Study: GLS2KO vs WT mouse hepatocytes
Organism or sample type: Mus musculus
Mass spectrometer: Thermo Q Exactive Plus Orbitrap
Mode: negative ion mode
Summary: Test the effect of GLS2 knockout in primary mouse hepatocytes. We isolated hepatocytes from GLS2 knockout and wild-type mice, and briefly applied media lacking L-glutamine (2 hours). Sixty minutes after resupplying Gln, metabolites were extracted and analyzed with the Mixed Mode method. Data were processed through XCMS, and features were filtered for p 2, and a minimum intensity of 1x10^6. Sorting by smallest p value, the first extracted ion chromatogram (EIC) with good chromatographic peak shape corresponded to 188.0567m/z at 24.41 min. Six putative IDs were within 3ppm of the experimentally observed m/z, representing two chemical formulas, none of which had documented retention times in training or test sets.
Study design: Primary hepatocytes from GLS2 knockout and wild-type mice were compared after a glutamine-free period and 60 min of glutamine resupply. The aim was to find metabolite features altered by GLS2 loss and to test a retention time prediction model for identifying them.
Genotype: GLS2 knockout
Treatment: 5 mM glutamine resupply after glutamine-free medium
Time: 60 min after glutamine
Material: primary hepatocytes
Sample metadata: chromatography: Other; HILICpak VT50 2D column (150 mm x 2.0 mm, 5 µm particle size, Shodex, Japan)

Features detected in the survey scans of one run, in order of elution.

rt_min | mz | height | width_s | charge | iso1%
13.18 | 68.014 | 1.6e5 | 8 | - | -
13.18 | 116.935 | 1.2e5 | 147 | - | -
13.20 | 127.602 | 1.3e5 | 10 | - | -
13.20 | 126.884 | 9.7e4 | 6 | - | -
13.20 | 120.057 | 8.7e4 | 18 | - | -
13.20 | 130.087 | 5.7e4 | 256 | - | -
13.20 | 124.052 | 5.4e4 | 110 | - | -
13.21 | 99.050 | 6.8e4 | 7 | - | -
13.21 | 126.213 | 5.7e4 | 6 | - | -
13.21 | 75.075 | 4.9e4 | 7 | - | -
13.23 | 127.602 | 8.3e4 | 8 | - | -
13.24 | 116.072 | 5.8e4 | 338 | - | -
13.25 | 68.014 | 1.4e5 | 6 | - | -
13.28 | 126.885 | 8.7e4 | 10 | - | -
13.33 | 126.925 | 1.1e5 | 7 | - | -
13.34 | 72.993 | 1.4e5 | 15 | - | -
13.36 | 111.020 | 8.5e4 | 340 | - | -
13.37 | 127.602 | 1.2e5 | 7 | - | -
13.37 | 126.214 | 1.2e5 | 17 | - | -
13.37 | 301.990 | 5.0e4 | 71 | - | -
13.40 | 126.760 | 1.5e5 | 4 | - | -
13.40 | 126.926 | 1.0e5 | 4 | - | -
13.41 | 126.885 | 1.5e5 | 8 | - | -
13.43 | 126.925 | 1.2e5 | 5 | - | -
13.44 | 127.602 | 1.0e5 | 5 | - | -
13.44 | 175.081 | 1.0e5 | 398 | - | -
13.46 | 426.694 | 5.1e4 | 121 | - | -
13.47 | 90.010 | 6.5e4 | 88 | - | -
13.49 | 126.952 | 7.7e4 | 20 | - | -
13.50 | 126.214 | 7.0e4 | 6 | - | -
13.52 | 182.989 | 3.3e5 | 406 | - | -
13.52 | 108.020 | 3.2e5 | 360 | - | -
13.52 | 101.024 | 2.8e5 | 195 | - | -
13.52 | 316.739 | 2.5e5 | 282 | - | -
13.52 | 160.062 | 1.7e5 | 364 | - | -
13.52 | 345.974 | 1.1e5 | 158 | - | -
13.52 | 126.858 | 1.1e5 | 7 | - | -
13.52 | 119.035 | 9.2e4 | 260 | - | -
13.52 | 130.041 | 5.0e4 | 57 | - | -
13.53 | 106.041 | 2.8e5 | 239 | - | -
13.53 | 68.014 | 1.7e5 | 19 | - | -
13.53 | 120.057 | 9.8e4 | 36 | - | -
13.53 | 187.109 | 8.2e4 | 370 | - | -
13.53 | 74.025 | 6.2e4 | 84 | - | -
13.53 | 186.077 | 5.8e4 | 92 | - | -
13.56 | 126.556 | 6.6e4 | 26 | - | -
13.65 | 127.051 | 3.5e5 | 3 | - | -
13.66 | 126.859 | 6.1e4 | 6 | - | -
13.69 | 127.602 | 9.4e4 | 7 | - | -
13.72 | 91.004 | 2.7e5 | 4 | - | -
13.72 | 126.213 | 1.0e5 | 5 | - | -
13.74 | 127.015 | 6.8e4 | 526 | - | -
13.76 | 72.993 | 1.2e5 | 10 | - | -
13.76 | 126.884 | 8.8e4 | 9 | - | -
13.78 | 126.885 | 5.1e4 | 6 | - | -
13.82 | 127.051 | 3.9e5 | 3 | - | -
13.82 | 127.602 | 1.1e5 | 7 | - | -
13.82 | 98.848 | 8.2e4 | 3 | - | -
13.82 | 74.942 | 6.0e4 | 8 | - | -
13.84 | 68.014 | 1.6e5 | 8 | - | -
13.84 | 131.036 | 5.5e4 | 58 | - | -
13.91 | 126.885 | 1.1e5 | 11 | - | -
13.95 | 126.885 | 1.0e5 | 4 | - | -
13.95 | 126.858 | 7.6e4 | 7 | - | -
13.97 | 126.925 | 1.4e5 | 3 | - | -
13.98 | 99.050 | 5.9e4 | 3 | - | -
13.99 | 91.004 | 2.7e5 | 10 | - | -
13.99 | 110.036 | 1.2e5 | 68 | - | -
14.01 | 193.035 | 5.9e4 | 46 | - | -
14.04 | 126.951 | 8.8e4 | 16 | - | -
14.05 | 126.556 | 6.5e4 | 4 | - | -
14.07 | 343.977 | 3.4e5 | 159 | - | -
14.07 | 127.602 | 1.0e5 | 12 | - | -
14.08 | 126.214 | 1.0e5 | 4 | - | -
14.10 | 127.052 | 2.9e5 | 6 | - | -
14.11 | 91.004 | 2.9e5 | 8 | 1 | 2
14.11 | 126.926 | 8.9e4 | 5 | - | -
14.11 | 229.119 | 6.6e4 | 275 | - | -
14.12 | 126.951 | 6.5e4 | 3 | - | -
14.17 | 126.925 | 5.2e4 | 9 | - | -
14.20 | 126.213 | 1.0e5 | 10 | - | -
14.21 | 127.602 | 8.9e4 | 11 | - | -
14.21 | 128.959 | 6.4e4 | 36 | - | -
14.23 | 127.051 | 3.9e5 | 9 | - | -
14.23 | 68.014 | 1.5e5 | 21 | - | -
14.23 | 213.049 | 7.7e4 | 3 | - | -
14.24 | 89.024 | 3.1e5 | 79 | - | -
14.24 | 91.004 | 2.8e5 | 6 | 1 | 4
14.24 | 127.052 | 2.2e5 | 4 | - | -
14.24 | 72.993 | 1.2e5 | 31 | - | -
14.24 | 74.942 | 5.3e4 | 4 | - | -
14.25 | 98.848 | 6.6e4 | 4 | - | -
14.28 | 126.214 | 8.7e4 | 9 | - | -
14.30 | 120.057 | 7.5e4 | 21 | - | -
14.30 | 100.961 | 5.5e4 | 91 | - | -
14.31 | 127.051 | 3.8e5 | 3 | - | -
14.31 | 126.952 | 9.2e4 | 11 | - | -
14.31 | 130.041 | 5.1e4 | 48 | - | -
14.31 | 188.905 | 4.9e4 | 57 | - | -
14.33 | 68.014 | 1.5e5 | 10 | - | -
14.34 | 91.004 | 2.7e5 | 4 | - | -
14.41 | 126.925 | 1.0e5 | 8 | - | -
14.43 | 91.004 | 3.0e5 | 6 | - | -
14.43 | 91.030 | 6.6e4 | 31 | - | -
14.44 | 99.050 | 7.8e4 | 5 | - | -
14.44 | 98.848 | 6.7e4 | 6 | - | -
14.44 | 75.075 | 5.3e4 | 5 | - | -
14.46 | 72.993 | 1.2e5 | 13 | - | -
14.46 | 116.935 | 1.2e5 | 36 | - | -
14.46 | 76.012 | 1.1e5 | 200 | - | -
14.47 | 144.067 | 3.0e5 | 1199 | - | -
14.47 | 356.897 | 1.8e5 | 68 | - | -
14.47 | 323.972 | 1.4e5 | 159 | - | -
14.51 | 127.052 | 2.2e5 | 5 | - | -
14.55 | 72.993 | 1.1e5 | 14 | - | -
14.59 | 126.925 | 4.9e4 | 5 | - | -
14.61 | 248.960 | 2.4e5 | 4 | 1 | 4
14.61 | 180.973 | 1.9e5 | 4 | - | -
14.61 | 316.948 | 1.4e5 | 6 | - | -
14.62 | 127.051 | 3.8e5 | 5 | - | -
14.62 | 213.049 | 1.6e5 | 4 | - | -
14.62 | 104.954 | 1.2e5 | 4 | - | -
14.62 | 238.932 | 6.1e4 | 5 | - | -
14.63 | 184.864 | 3.3e5 | 8 | - | -
14.63 | 91.004 | 2.9e5 | 13 | - | -
14.63 | 92.928 | 2.1e5 | 4 | - | -
14.63 | 94.925 | 1.5e5 | 3 | - | -
14.63 | 162.882 | 1.2e5 | 3 | - | -
14.63 | 126.951 | 9.7e4 | 4 | - | -
14.63 | 74.025 | 5.8e4 | 43 | - | -
14.65 | 126.859 | 4.9e4 | 8 | - | -
14.66 | 126.759 | 2.9e5 | 6 | - | -
14.66 | 127.052 | 2.4e5 | 6 | - | -
14.66 | 254.817 | 1.1e5 | 12 | - | -
14.66 | 355.938 | 8.5e4 | 11 | 1 | 14
14.66 | 91.030 | 8.3e4 | 52 | - | -
14.66 | 195.811 | 6.9e4 | 3 | - | -
14.66 | 299.951 | 6.2e4 | 7 | - | -
14.68 | 370.913 | 8.1e4 | 21 | - | -
14.68 | 120.057 | 7.7e4 | 89 | 1 | 5
14.68 | 186.861 | 7.6e4 | 9 | - | -
14.69 | 102.957 | 1.7e5 | 4 | - | -
14.71 | 126.885 | 6.4e4 | 8 | - | -
14.72 | 126.759 | 3.9e5 | 4 | - | -
14.72 | 127.602 | 1.0e5 | 6 | - | -
14.72 | 126.213 | 1.0e5 | 6 | - | -
14.73 | 127.051 | 3.8e5 | 5 | - | -
14.76 | 126.924 | 6.1e4 | 9 | - | -
14.78 | 126.885 | 7.5e4 | 8 | - | -
14.78 | 126.951 | 7.2e4 | 7 | - | -
14.81 | 126.031 | 1.9e5 | 246 | - | -
14.81 | 127.255 | 5.5e4 | 8 | - | -
14.82 | 126.925 | 9.6e4 | 10 | - | -
14.85 | 126.885 | 1.1e5 | 12 | - | -
14.87 | 127.052 | 3.8e5 | 5 | - | -
14.87 | 126.759 | 3.7e5 | 5 | - | -
14.87 | 91.004 | 3.0e5 | 13 | - | -
14.88 | 72.993 | 1.1e5 | 11 | - | -
14.88 | 126.859 | 7.6e4 | 13 | - | -
14.90 | 127.051 | 4.0e5 | 4 | - | -
14.94 | 98.848 | 8.7e4 | 4 | - | -
14.94 | 99.050 | 7.5e4 | 5 | - | -
14.94 | 74.942 | 5.5e4 | 4 | - | -
14.94 | 371.199 | 5.0e4 | 4 | - | -
14.95 | 126.925 | 1.7e5 | 4 | - | -
14.95 | 72.993 | 1.0e5 | 9 | - | -
14.97 | 91.004 | 3.1e5 | 6 | - | -
14.97 | 68.014 | 1.7e5 | 15 | - | -
14.97 | 126.885 | 1.4e5 | 6 | - | -
14.97 | 323.972 | 1.1e5 | 99 | - | -
14.97 | 126.951 | 8.0e4 | 6 | - | -
14.98 | 126.760 | 2.9e5 | 7 | - | -
14.98 | 127.052 | 2.9e5 | 5 | - | -
14.98 | 126.926 | 6.4e4 | 5 | - | -
15.03 | 198.054 | 7.4e4 | 33 | - | -
15.03 | 126.926 | 6.4e4 | 6 | - | -
15.04 | 127.051 | 2.2e5 | 5 | - | -
15.04 | 126.214 | 9.0e4 | 5 | - | -
15.07 | 127.602 | 9.4e4 | 7 | - | -
15.09 | 91.004 | 2.7e5 | 7 | - | -
15.12 | 99.050 | 5.4e4 | 9 | - | -
15.13 | 127.052 | 1.5e5 | 5 | - | -
15.14 | 127.602 | 1.2e5 | 4 | - | -
15.16 | 126.213 | 1.2e5 | 8 | - | -
15.16 | 126.858 | 8.2e4 | 10 | - | -
15.20 | 91.004 | 3.3e5 | 14 | - | -
15.20 | 101.024 | 2.7e5 | 94 | - | -
15.20 | 126.952 | 9.1e4 | 14 | - | -
15.22 | 131.036 | 5.0e4 | 111 | - | -
15.23 | 127.052 | 1.5e5 | 7 | - | -
15.23 | 126.926 | 5.3e4 | 5 | - | -
15.25 | 68.014 | 1.5e5 | 11 | - | -
15.25 | 126.859 | 9.0e4 | 4 | - | -
15.25 | 88.004 | 5.7e4 | 54 | - | -
15.25 | 130.041 | 5.4e4 | 17 | - | -
15.26 | 126.760 | 1.2e5 | 7 | - | -
15.29 | 126.884 | 7.5e4 | 6 | - | -
15.30 | 126.925 | 1.1e5 | 5 | - | -
15.30 | 126.859 | 8.7e4 | 4 | - | -
15.30 | 126.884 | 6.4e4 | 4 | - | -
